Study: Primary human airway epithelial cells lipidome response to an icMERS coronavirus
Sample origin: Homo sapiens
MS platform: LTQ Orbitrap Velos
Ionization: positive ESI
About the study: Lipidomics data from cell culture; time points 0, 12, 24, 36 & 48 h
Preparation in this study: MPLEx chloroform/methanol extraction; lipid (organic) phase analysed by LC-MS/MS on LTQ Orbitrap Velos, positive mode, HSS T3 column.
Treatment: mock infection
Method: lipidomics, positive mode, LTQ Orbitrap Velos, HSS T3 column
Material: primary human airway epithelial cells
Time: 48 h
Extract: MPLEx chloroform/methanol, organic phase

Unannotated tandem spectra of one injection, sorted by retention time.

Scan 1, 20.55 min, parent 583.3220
M/Z, Relative intensity (%)
437.2021, 100
313.1190, 85
498.2546, 52
155.0096, 34
167.9791, 23
353.1498, 23
297.1238, 14
164.9209, 14
323.0188, 13
98.9843, 10
215.0458, 9
493.8541, 7
241.0593, 7
141.0618, 7

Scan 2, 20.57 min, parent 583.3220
M/Z, Relative intensity (%)
565.4285, 100
341.3122, 29
498.3561, 18
564.5541, 5
525.4977, 5
313.2719, 4
566.4166, 4
421.4162, 3
527.3116, 2
523.2902, 2
499.3705, 2
341.9891, 2
526.4500, 1
522.3007, 1

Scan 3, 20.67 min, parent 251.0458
M/Z, Relative intensity (%)
154.1342, 100
233.2044, 97
191.1574, 18
179.2173, 14
175.2216, 13
117.1188, 13
123.1211, 10
209.1433, 10
167.1878, 9
195.2014, 9
153.1048, 7
180.1525, 6
223.2531, 6
215.1574, 6

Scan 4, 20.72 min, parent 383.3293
M/Z, Relative intensity (%)
365.3192, 100
161.1321, 15
309.2567, 12
109.1010, 8
253.1945, 6
159.1163, 6
133.1011, 5
255.2101, 5
213.1629, 5
95.0854, 5
147.1164, 5
175.1473, 5
203.1791, 5
199.1473, 5

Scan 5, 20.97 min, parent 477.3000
M/Z, Relative intensity (%)
421.3153, 100
420.3145, 34
459.4269, 11
365.2860, 10
460.3972, 8
370.8525, 7
419.2852, 7
364.2238, 6
468.8694, 5
416.3736, 5
415.4397, 3
417.4224, 3
434.3637, 3
363.2482, 2

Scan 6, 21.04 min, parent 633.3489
M/Z, Relative intensity (%)
216.1224, 100
633.3503, 64
419.2291, 57
123.1164, 23
136.0520, 23
383.2529, 13
570.3494, 8
597.3717, 7
218.1301, 5
242.1375, 5
100.0755, 5
202.1070, 4
159.0646, 4
298.2006, 4

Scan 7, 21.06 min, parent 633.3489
M/Z, Relative intensity (%)
597.4377, 100
419.2885, 47
216.0650, 22
383.1996, 6
573.3752, 6
567.4655, 6
570.4677, 5
298.1995, 5
598.6656, 4
615.5536, 4
548.1923, 4
501.4458, 3
539.4490, 3
445.3544, 2

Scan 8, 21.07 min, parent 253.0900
M/Z, Relative intensity (%)
235.2341, 100
180.1831, 84
196.1956, 68
138.1195, 46
236.2015, 38
181.1639, 35
195.0825, 30
153.1357, 27
140.1355, 16
139.0986, 15
211.0406, 14
178.1546, 12
59.0612, 11
141.0826, 8

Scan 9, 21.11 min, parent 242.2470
M/Z, Relative intensity (%)
224.1580, 100
225.1858, 61
181.9968, 35
207.1756, 30
200.1300, 27
206.1513, 15
189.1655, 13
199.2108, 12
196.2498, 12
210.2125, 11
185.0878, 9
214.1927, 9
109.1168, 9
200.9241, 9

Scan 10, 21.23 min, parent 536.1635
M/Z, Relative intensity (%)
299.0611, 100
281.0505, 56
149.0446, 50
415.0356, 46
344.9760, 22
167.0551, 19
359.0278, 16
223.0631, 10
221.0840, 9
341.0161, 6
239.0942, 5
476.8681, 4
225.0428, 4
326.9647, 3

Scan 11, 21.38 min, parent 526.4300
M/Z, Relative intensity (%)
508.4239, 100
509.4981, 89
327.2363, 70
341.3622, 17
465.3281, 12
483.3601, 12
421.3692, 7
466.2705, 1
239.2047, 1
133.0473, 1

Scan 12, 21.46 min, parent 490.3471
M/Z, Relative intensity (%)
351.3911, 100
473.3263, 64
472.5462, 50
378.3868, 49
430.4038, 26
455.4942, 24
471.8563, 18
432.4511, 15
392.8688, 11
405.3034, 9
377.4524, 9
414.3181, 8
379.2983, 7
431.4081, 7

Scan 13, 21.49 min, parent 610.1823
M/Z, Relative intensity (%)
355.0690, 100
285.0086, 30
221.0838, 25
299.0608, 23
149.0444, 16
239.0942, 16
281.0502, 13
400.9836, 11
415.0351, 9
418.9941, 8
525.2744, 8
167.0550, 7
344.9753, 5
489.0549, 3

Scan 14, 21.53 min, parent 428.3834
M/Z, Relative intensity (%)
410.3641, 100
411.2839, 62
341.0662, 60
270.2598, 45
318.9513, 34
269.0997, 22
343.1592, 17
313.2467, 13
209.1162, 11
393.3047, 10
409.3311, 10
365.3399, 10
255.2574, 9
230.1949, 8

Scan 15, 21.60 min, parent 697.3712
M/Z, Relative intensity (%)
639.3175, 100
611.3229, 60
369.1812, 37
697.3702, 32
583.2555, 20
433.1514, 12
235.1249, 5
621.3076, 4
555.2668, 4
577.5170, 4
197.0707, 4
527.1932, 4
377.0902, 3
239.1465, 2

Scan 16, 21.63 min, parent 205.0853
M/Z, Relative intensity (%)
187.2058, 100
163.1297, 66
147.1833, 51
163.9846, 40
161.1409, 35
81.1096, 20
188.1664, 20
123.1570, 14
176.2028, 13
197.1073, 11
159.1786, 7
150.0562, 5
98.0116, 3

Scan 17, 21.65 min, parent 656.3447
M/Z, Relative intensity (%)
639.3918, 100
600.3212, 11
638.4459, 10
595.3380, 8
597.3386, 7
541.4571, 6
598.5851, 5
621.4012, 5
571.2939, 4
594.6597, 4
596.5042, 4
569.4028, 3
610.8651, 3
613.4354, 3

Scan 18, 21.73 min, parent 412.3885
M/Z, Relative intensity (%)
395.2534, 100
394.2805, 97
354.2003, 18
352.2922, 16
335.1613, 16
369.2397, 13
370.1955, 12
376.2042, 11
290.1879, 10
377.3095, 10
326.9737, 9
314.3109, 9
403.3999, 9
349.3291, 8

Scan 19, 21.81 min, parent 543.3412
M/Z, Relative intensity (%)
525.4034, 100
535.0254, 47
526.5504, 46
283.2897, 33
483.3607, 28
508.4685, 27
185.0848, 21
458.2703, 18
485.3317, 17
284.2893, 13
500.2077, 12
501.2778, 12
507.5058, 11
426.6885, 11

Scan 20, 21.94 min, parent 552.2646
M/Z, Relative intensity (%)
506.3224, 100
534.4350, 51
441.3758, 35
484.3619, 30
535.4167, 17
367.3511, 14
494.3844, 9
507.4884, 8
239.2104, 7
517.5254, 7
442.3547, 6
491.4543, 6
168.0283, 5
533.6871, 5

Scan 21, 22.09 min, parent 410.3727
M/Z, Relative intensity (%)
369.1138, 100
352.3438, 63
392.3639, 50
393.2424, 35
375.2611, 9
353.0868, 7
350.3625, 7
327.1559, 6
374.2854, 5
351.2400, 4
280.1227, 4
281.2033, 4
308.2500, 4
325.3176, 3

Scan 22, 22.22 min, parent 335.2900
M/Z, Relative intensity (%)
317.2852, 100
299.3506, 18
137.0908, 10
235.1811, 10
179.2036, 9
123.1328, 9
237.2057, 8
265.2378, 8
318.2742, 7
109.1391, 7
289.3451, 7
275.1772, 7
233.1696, 6
161.1495, 6

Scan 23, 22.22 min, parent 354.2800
M/Z, Relative intensity (%)
103.0751, 100
337.2998, 24
336.2969, 11
163.1322, 5
119.0698, 5
312.3250, 5
109.1007, 4
319.2897, 4
123.1164, 3
95.0852, 3
175.1316, 2
124.1202, 2
97.1010, 2
110.1043, 2

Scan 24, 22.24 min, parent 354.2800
M/Z, Relative intensity (%)
103.0831, 100
337.3142, 95
175.0883, 67
336.3497, 51
319.3065, 4
267.1664, 4
318.3633, 3
338.2603, 3
301.3751, 3
294.1913, 2
312.3649, 2
295.2811, 2
119.1017, 2
309.3087, 2

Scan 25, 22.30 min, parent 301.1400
M/Z, Relative intensity (%)
283.2675, 100
217.1910, 86
149.1119, 18
153.1410, 17
227.2573, 15
189.1609, 15
179.1429, 13
243.2528, 13
273.2804, 13
137.1426, 13
283.9505, 12
135.1245, 12
242.0812, 11
245.2375, 11

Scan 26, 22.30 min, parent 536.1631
M/Z, Relative intensity (%)
299.0609, 100
281.0504, 56
149.0445, 48
415.0352, 44
344.9755, 25
167.0549, 18
359.0276, 15
221.0838, 10
223.0630, 10
184.0727, 7
239.0944, 7
341.0166, 7
116.1068, 6
225.0424, 3

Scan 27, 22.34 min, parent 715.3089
M/Z, Relative intensity (%)
698.3094, 100
622.3844, 33
635.3579, 13
642.4456, 9
699.4976, 3
696.8729, 2
630.4485, 2
623.3378, 2
657.5083, 2
621.4427, 1
655.4313, 1
617.4956, 1
656.5569, 1

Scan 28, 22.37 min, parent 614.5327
M/Z, Relative intensity (%)
502.4768, 100
597.5205, 50
475.4397, 44
415.3421, 25
503.4740, 16
501.4415, 12
460.4818, 12
596.4792, 12
357.0614, 10
358.1368, 9
359.1732, 6
476.4200, 6
556.3968, 4
140.1854, 4

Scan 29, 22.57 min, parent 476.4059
M/Z, Relative intensity (%)
364.3238, 100
459.3175, 14
365.3340, 11
321.2972, 10
441.4400, 7
458.3925, 6
420.3745, 6
209.1422, 5
235.2304, 3
416.2772, 2
308.2914, 2
347.4116, 2
433.2050, 2
391.1831, 2

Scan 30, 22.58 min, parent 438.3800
M/Z, Relative intensity (%)
266.2835, 100
284.2941, 55
420.2858, 34
364.2598, 14
133.0855, 14
239.1481, 7
155.0099, 4
421.3515, 3
177.1116, 3
151.0961, 1
195.1223, 1
142.0261, 1

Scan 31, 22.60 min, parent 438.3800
M/Z, Relative intensity (%)
421.3842, 100
420.3658, 83
284.3216, 24
266.3025, 2
395.3186, 2
422.4163, 1

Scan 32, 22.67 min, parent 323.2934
M/Z, Relative intensity (%)
123.1164, 100
109.1008, 95
323.2909, 75
95.0853, 69
265.2515, 57
281.2831, 41
137.1320, 38
305.2804, 31
121.1009, 28
165.1630, 27
151.1475, 26
135.1166, 25
97.1009, 20
149.1318, 19

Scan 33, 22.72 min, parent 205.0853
M/Z, Relative intensity (%)
149.0692, 100
187.1375, 83
163.0773, 82
135.1115, 82
121.0599, 19
135.9335, 17
84.0707, 17
146.9591, 17
104.0132, 16
145.1265, 14
119.0934, 14
163.9775, 13
105.0189, 10
199.1383, 10

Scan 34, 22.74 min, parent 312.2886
M/Z, Relative intensity (%)
294.3003, 100
284.3465, 27
252.1816, 20
280.2231, 16
256.0378, 13
270.2102, 13
295.3172, 11
253.2378, 8
282.2848, 8
210.1767, 6
152.1319, 6
267.2000, 6
136.0354, 5
226.8273, 5

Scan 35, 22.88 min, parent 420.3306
M/Z, Relative intensity (%)
403.3729, 100
171.1620, 39
266.3131, 39
401.2596, 1

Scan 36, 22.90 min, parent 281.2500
M/Z, Relative intensity (%)
263.2310, 100
235.1918, 52
207.1430, 24
245.1895, 15
197.1102, 14
151.0919, 12
183.1167, 11
169.1015, 11
165.1146, 10
211.1750, 10
264.2465, 9
137.0801, 9
123.0564, 8
179.1150, 8

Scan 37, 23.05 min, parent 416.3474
M/Z, Relative intensity (%)
399.3248, 100
297.2690, 84
398.3374, 64
283.3052, 39
176.9841, 27
356.2687, 24
397.4485, 16
381.3068, 15
361.3026, 15
373.1652, 15
353.3296, 14
360.2234, 14
357.2733, 10
358.3252, 9

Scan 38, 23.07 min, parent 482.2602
M/Z, Relative intensity (%)
421.2976, 100
465.4367, 85
464.3782, 17
283.2562, 14
422.2843, 12
167.9899, 9
463.4879, 4
439.2786, 4
104.1329, 4
466.1967, 3
397.2932, 3
423.2297, 2
436.5166, 2
446.4674, 1

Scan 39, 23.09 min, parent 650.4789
M/Z, Relative intensity (%)
633.5411, 100
307.2192, 36
183.9959, 15
632.8165, 7
439.3933, 2
634.4985, 2
307.8436, 1

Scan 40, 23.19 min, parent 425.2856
M/Z, Relative intensity (%)
407.2989, 100
408.4220, 37
365.3672, 34
389.4681, 18
351.4122, 16
347.2917, 14
295.2601, 8
367.2630, 8
381.4695, 7
339.3983, 6
337.3220, 6
379.4206, 6
397.3717, 6
383.3932, 5

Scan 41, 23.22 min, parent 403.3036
M/Z, Relative intensity (%)
385.3107, 100
329.1320, 76
347.2608, 38
283.2094, 29
284.2974, 23
386.2813, 16
171.0563, 15
345.2821, 12
361.2692, 10
343.2824, 9
357.3953, 9
277.1404, 8
317.7064, 7
123.1049, 7

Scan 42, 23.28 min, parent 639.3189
M/Z, Relative intensity (%)
611.4146, 100
583.3456, 29
369.1886, 12
621.3865, 5
612.1586, 4
433.2069, 4
527.2633, 2
313.0561, 1

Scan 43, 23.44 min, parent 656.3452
M/Z, Relative intensity (%)
580.5717, 100
598.5515, 26
638.5229, 17
639.4708, 14
579.7848, 13
600.4468, 11
595.2410, 11
543.5745, 10
596.4304, 8
597.3080, 6
390.4068, 6
544.6826, 6
647.1061, 5
637.5410, 5

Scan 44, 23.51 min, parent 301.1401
M/Z, Relative intensity (%)
283.1741, 100
259.2369, 26
175.0993, 22
255.2498, 16
217.2558, 15
240.2838, 14
231.2914, 13
245.2195, 13
260.2991, 10
244.1276, 10
273.2611, 10
137.0215, 10
201.1654, 10
264.1612, 9

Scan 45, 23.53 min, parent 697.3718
M/Z, Relative intensity (%)
639.5370, 100
599.6468, 98
679.4505, 80
680.4910, 28
637.3779, 28
662.4883, 19
640.3724, 17
613.5214, 13
636.5042, 11
578.0186, 11
657.4576, 11
661.3734, 11
581.5675, 10
638.5378, 10

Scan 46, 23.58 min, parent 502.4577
M/Z, Relative intensity (%)
390.3581, 100
363.3228, 41
485.3790, 8
441.2149, 7
140.0757, 7
389.3488, 7
459.2583, 6
391.2578, 4
251.1754, 4
277.2204, 2
484.3252, 2
364.3586, 1

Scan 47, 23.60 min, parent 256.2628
M/Z, Relative intensity (%)
238.1726, 100
196.1763, 62
239.1843, 41
214.1485, 17
198.2184, 17
197.0272, 14
215.0564, 9
220.2716, 8
127.9525, 6
141.1659, 5
210.2190, 5
152.1331, 4
182.1342, 4
199.0499, 3

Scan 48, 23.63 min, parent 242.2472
M/Z, Relative intensity (%)
224.1381, 100
182.1650, 61
128.0873, 43
225.1894, 37
200.1472, 36
206.2560, 13
183.0364, 11
199.1398, 11
242.2496, 10
215.9847, 9
68.9876, 8
185.1824, 8
227.1940, 7
208.2155, 7

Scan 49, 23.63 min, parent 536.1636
M/Z, Relative intensity (%)
299.0608, 100
149.0444, 60
281.0502, 56
344.9754, 33
417.8556, 30
167.0549, 22
415.0348, 17
359.0271, 14
221.0836, 12
358.8425, 11
223.0630, 9
225.0422, 8
320.9186, 7
184.0726, 7

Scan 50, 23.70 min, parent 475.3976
M/Z, Relative intensity (%)
363.3039, 100
321.2830, 24
460.3998, 20
403.3675, 8
209.1099, 4
419.2745, 4
457.3388, 4
458.3011, 1
291.2665, 1
362.4451, 1
322.1760, 1

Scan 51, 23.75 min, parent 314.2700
M/Z, Relative intensity (%)
296.2946, 100
278.2653, 42
297.0682, 8
95.1138, 7
109.0961, 5
81.0979, 5
279.2199, 5
97.1095, 4
260.3039, 4
254.1956, 4
123.1610, 3
85.0851, 3
283.3562, 3
121.0758, 3

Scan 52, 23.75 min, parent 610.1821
M/Z, Relative intensity (%)
355.0691, 100
285.0088, 31
221.0838, 26
299.0609, 21
292.2011, 20
149.0445, 16
239.0944, 16
281.0503, 13
400.9834, 10
415.0353, 9
376.2578, 9
418.9940, 8
167.0551, 6
344.9753, 6

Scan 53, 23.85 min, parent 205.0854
M/Z, Relative intensity (%)
149.0291, 100
135.0583, 49
163.1670, 47
187.1299, 43
188.1069, 28
147.0419, 26
163.9638, 25
162.0656, 10
105.1460, 9
159.1548, 8
121.0337, 5
104.1035, 4
107.1175, 4
113.0756, 3

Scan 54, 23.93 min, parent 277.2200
M/Z, Relative intensity (%)
259.2155, 100
151.0996, 47
165.0985, 43
220.2167, 27
217.2120, 24
137.0428, 20
207.2062, 20
123.0920, 20
235.1671, 17
193.1497, 17
161.1302, 17
260.2119, 16
175.0963, 16
221.1747, 16

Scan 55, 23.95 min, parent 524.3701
M/Z, Relative intensity (%)
469.1516, 100
506.3986, 67
184.0377, 53
507.2079, 30
463.3457, 6
464.4647, 4
385.3652, 4
440.3326, 4
403.3242, 3
413.1424, 2
470.1368, 2
330.2223, 2
489.3683, 2
239.1352, 2

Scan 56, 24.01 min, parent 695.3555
M/Z, Relative intensity (%)
677.6414, 100
678.7398, 55
639.3743, 36
307.3691, 36
676.8140, 35
597.5795, 23
659.5945, 23
637.5654, 23
634.9714, 22
594.2835, 21
610.4293, 18
580.8344, 18
686.7070, 15
661.1607, 14

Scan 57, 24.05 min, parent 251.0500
M/Z, Relative intensity (%)
154.1502, 100
233.1962, 89
193.1959, 20
191.1877, 16
153.1381, 14
175.1297, 13
179.1746, 13
234.1874, 11
138.1837, 11
117.0763, 11
215.1493, 11
209.2098, 10
180.0842, 9
149.1602, 9

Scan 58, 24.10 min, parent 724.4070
M/Z, Relative intensity (%)
706.5961, 100
637.5110, 78
705.8679, 42
638.4639, 33
646.3926, 25
692.5977, 25
625.7016, 24
675.6427, 23
707.4990, 20
664.3440, 20
715.0859, 19
639.5029, 19
656.5610, 17
291.2917, 15

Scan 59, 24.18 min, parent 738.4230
M/Z, Relative intensity (%)
639.4205, 100
637.4056, 47
720.5051, 33
638.3944, 30
659.4366, 29
721.7148, 27
697.4954, 11
682.3566, 10
307.3038, 9
660.4598, 8
609.4896, 7
680.6378, 6
706.7860, 6
702.4806, 6

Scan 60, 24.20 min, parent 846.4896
M/Z, Relative intensity (%)
661.7628, 100
659.3881, 30
210.1428, 20
829.6764, 19
660.4796, 14
828.4994, 13
761.4569, 11
816.0811, 10
787.5706, 9
564.0519, 8
785.4465, 5
759.3940, 5
810.4384, 5
677.8575, 5

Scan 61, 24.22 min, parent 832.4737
M/Z, Relative intensity (%)
355.1273, 100
659.3951, 54
196.1642, 49
194.9735, 47
745.4147, 45
815.6067, 39
660.3885, 35
814.6840, 34
647.7569, 30
503.2182, 28
759.3477, 16
281.1395, 12
796.5597, 12
773.5941, 12

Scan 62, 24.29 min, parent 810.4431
M/Z, Relative intensity (%)
793.6454, 100
660.4337, 42
659.2667, 32
751.5837, 29
750.3207, 29
625.5629, 17
792.5518, 16
749.7019, 11
774.7177, 10
291.3413, 9
735.2993, 9
725.7062, 8
748.1599, 8
754.4197, 8

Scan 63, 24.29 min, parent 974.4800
M/Z, Relative intensity (%)
637.4066, 100
656.6392, 29
659.5562, 23
638.4794, 19
639.4417, 17
654.6194, 17
657.5150, 11
956.5275, 9
932.4458, 8
582.4290, 8
655.5060, 7
825.7344, 6
581.3834, 6
641.6014, 5

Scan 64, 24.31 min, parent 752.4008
M/Z, Relative intensity (%)
697.3485, 100
693.4534, 67
734.7909, 62
637.4602, 50
639.5883, 43
734.0707, 42
694.4458, 33
696.1583, 32
407.3747, 29
638.5334, 29
660.5027, 26
678.7076, 25
565.3639, 23
611.6151, 22

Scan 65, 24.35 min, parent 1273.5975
M/Z, Relative intensity (%)
637.3551, 100
581.3143, 38
525.2631, 13
638.1452, 2
469.2326, 2
1257.2578, 1
1214.2522, 1
638.9120, 1

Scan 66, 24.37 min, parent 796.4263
M/Z, Relative intensity (%)
116.1067, 100
659.2858, 17
184.0726, 10
160.0267, 8
106.9038, 7
167.1754, 6
287.0324, 6

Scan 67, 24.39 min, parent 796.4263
M/Z, Relative intensity (%)
736.4214, 100
481.4888, 90
676.3864, 84
659.4634, 63
660.4585, 52
779.2898, 40
778.4424, 34
599.4893, 25
737.5665, 21
735.5344, 18
656.6518, 17
725.5492, 17
675.0631, 16
590.0714, 14

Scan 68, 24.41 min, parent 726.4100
M/Z, Relative intensity (%)
677.4895, 100
637.4272, 90
692.6821, 82
708.6953, 72
659.4834, 54
699.3547, 53
628.6458, 43
610.5873, 41
694.7318, 38
666.6166, 36
627.7188, 35
696.3507, 28
667.7908, 27
611.5766, 25

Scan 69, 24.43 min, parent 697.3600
M/Z, Relative intensity (%)
581.2397, 100
637.3094, 37
102.1276, 31
659.2891, 16
525.1809, 16
103.1308, 8
493.1106, 8
509.1212, 7
486.2996, 6
563.9041, 6
441.8772, 6
166.8124, 6
214.2671, 6
582.2299, 5

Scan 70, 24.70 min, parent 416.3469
M/Z, Relative intensity (%)
399.2509, 100
398.3598, 81
297.2871, 27
380.1813, 27
397.4713, 26
381.2534, 20
283.2963, 18
356.2331, 13
357.1891, 11
371.2637, 11
370.3205, 11
358.1538, 10
330.1642, 10
363.1417, 8

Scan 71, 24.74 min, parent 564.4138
M/Z, Relative intensity (%)
480.4054, 100
508.4111, 44
481.4171, 10
546.4702, 5
509.4246, 5
547.4249, 4
424.3277, 2
462.4059, 2

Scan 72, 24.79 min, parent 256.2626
M/Z, Relative intensity (%)
238.2698, 100
239.1293, 57
196.1644, 53
102.1172, 31
237.2512, 29
195.1453, 27
214.1829, 20
198.1891, 19
220.2154, 15
210.1762, 14
128.1614, 12
197.1524, 11
184.0936, 11
199.2376, 10

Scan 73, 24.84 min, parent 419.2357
M/Z, Relative intensity (%)
297.1678, 100
221.1237, 45
117.0648, 32
193.0772, 19
401.2974, 7
219.1367, 6
323.1642, 2
297.9661, 2
221.7726, 2
181.0856, 2
341.2897, 1
167.0537, 1
121.0797, 1
299.1946, 1

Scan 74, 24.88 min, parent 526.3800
M/Z, Relative intensity (%)
184.0728, 100
104.1067, 47
185.0764, 35
186.0772, 27
470.1197, 21
105.1100, 14
508.3657, 7
239.0459, 6
240.0490, 5
526.3749, 5
469.1149, 4
124.9996, 4
337.0229, 3
414.0570, 3

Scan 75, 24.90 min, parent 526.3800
M/Z, Relative intensity (%)
508.4474, 100
509.4128, 49
470.1828, 24
184.0417, 11
327.1761, 6
225.1220, 6
185.0320, 5
469.0470, 5
506.4626, 3
186.0390, 3
471.2157, 2
341.3131, 2
441.3086, 2
510.5126, 1

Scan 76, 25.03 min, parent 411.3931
M/Z, Relative intensity (%)
393.4116, 100
369.1537, 26
394.4175, 26
351.4293, 23
355.3778, 17
365.4059, 11
375.4154, 11
353.1368, 9
223.1617, 8
367.2785, 6
225.2156, 6
349.3194, 6
354.0865, 6
327.2617, 6

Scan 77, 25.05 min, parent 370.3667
M/Z, Relative intensity (%)
352.3429, 100
353.2610, 65
329.0682, 22
311.1956, 10
328.3168, 9
195.1233, 5
227.1920, 4
295.0318, 4
269.0399, 3
268.3226, 3
340.3123, 3
327.3663, 2
286.0464, 2
106.1358, 2

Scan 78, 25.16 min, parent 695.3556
M/Z, Relative intensity (%)
677.5711, 100
635.5245, 61
597.6562, 59
610.3046, 58
637.4558, 57
678.6688, 46
631.6653, 32
580.8545, 28
636.5659, 27
651.5143, 25
676.4437, 23
513.5098, 23
632.5435, 22
683.2435, 22

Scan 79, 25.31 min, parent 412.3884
M/Z, Relative intensity (%)
395.3204, 100
335.3119, 43
353.1891, 38
396.3885, 37
357.2522, 35
273.2184, 32
355.2970, 25
350.4119, 24
255.2390, 22
377.3927, 22
325.2629, 20
367.2613, 19
313.3214, 17
371.2744, 15

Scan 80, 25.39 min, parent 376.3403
M/Z, Relative intensity (%)
131.0532, 100
113.0622, 30
358.3329, 20
83.0248, 13
359.2718, 13
95.0248, 6
111.1276, 5
317.0644, 4
275.3197, 4
316.3647, 3
341.2708, 3
348.3154, 3
258.0388, 3
318.9864, 2

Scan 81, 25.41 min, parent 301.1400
M/Z, Relative intensity (%)
283.2022, 100
282.2985, 31
189.1568, 30
245.1833, 26
255.2306, 23
241.2917, 22
270.3181, 21
217.2209, 21
259.1148, 17
269.2990, 11
123.1097, 10
161.1136, 10
273.3094, 8
257.1396, 8

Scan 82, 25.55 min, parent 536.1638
M/Z, Relative intensity (%)
299.0611, 100
149.0446, 59
281.0506, 53
344.9757, 36
167.0551, 24
359.0276, 14
415.0356, 12
221.0839, 10
225.0423, 8
223.0632, 7
417.8560, 7
239.0946, 7
341.0174, 5
326.9651, 4

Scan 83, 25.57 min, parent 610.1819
M/Z, Relative intensity (%)
355.0691, 100
285.0088, 29
221.0838, 24
299.0610, 20
239.0943, 15
149.0445, 15
281.0504, 12
415.0355, 10
400.9834, 8
418.9934, 8
167.0551, 6
344.9750, 5
225.0426, 3
525.3865, 2

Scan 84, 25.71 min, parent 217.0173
M/Z, Relative intensity (%)
199.1894, 100
157.1171, 67
198.2001, 50
158.0712, 27
176.0712, 19
173.1259, 11
200.2270, 8
175.1879, 7
189.2236, 7
159.1884, 6
129.1588, 6
155.1775, 5
171.1451, 3
115.1386, 3

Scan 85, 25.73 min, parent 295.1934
M/Z, Relative intensity (%)
238.2743, 100
196.2361, 29
263.2474, 21
181.2311, 18
237.2584, 16
109.0896, 16
179.1255, 13
197.2107, 10
239.1696, 10
193.2085, 7
245.3114, 6
211.2222, 6
251.2880, 5
127.1179, 4

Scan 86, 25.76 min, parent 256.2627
M/Z, Relative intensity (%)
238.1324, 100
196.1798, 50
239.1956, 41
170.1891, 14
214.2100, 11
203.2195, 9
195.2002, 8
198.1406, 8
142.1777, 8
197.2053, 7
211.1359, 6
200.1956, 6
155.1006, 6
210.0947, 5

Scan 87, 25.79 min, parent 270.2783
M/Z, Relative intensity (%)
252.2969, 100
253.1469, 30
211.1787, 14
207.0355, 10
235.2678, 10
213.2502, 9
170.2162, 7
242.2539, 7
166.0870, 7
179.1868, 6
196.1385, 6
180.8605, 5
185.0943, 5
227.2155, 5

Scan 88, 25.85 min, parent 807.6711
M/Z, Relative intensity (%)
551.3490, 100
722.4918, 84
748.6786, 70
747.5692, 58
789.5072, 58
790.4480, 41
720.7136, 40
720.1110, 40
749.9210, 39
723.4105, 32
664.5593, 30
552.3256, 26
763.7019, 25
625.6114, 24

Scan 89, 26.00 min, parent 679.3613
M/Z, Relative intensity (%)
184.0404, 100
661.4703, 48
662.4766, 47
621.3899, 39
301.2556, 12
622.4268, 10
660.5309, 10
619.6306, 9
423.2932, 8
401.2722, 8
618.8218, 7
643.2407, 6
597.5914, 6
607.5845, 6

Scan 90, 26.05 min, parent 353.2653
M/Z, Relative intensity (%)
335.2849, 100
151.0781, 57
317.2994, 40
109.1147, 31
123.0541, 30
193.1453, 29
165.1320, 24
191.1646, 19
233.2480, 18
336.2002, 17
295.0427, 17
309.2901, 17
179.2176, 13
137.0699, 13

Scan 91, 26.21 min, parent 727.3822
M/Z, Relative intensity (%)
669.3303, 100
613.2674, 96
543.3998, 35
369.1811, 28
544.4067, 19
146.9812, 12
543.4980, 7
667.3843, 5
371.1610, 5
150.1368, 4
205.8231, 4
111.0300, 4
313.1124, 4
186.1815, 4
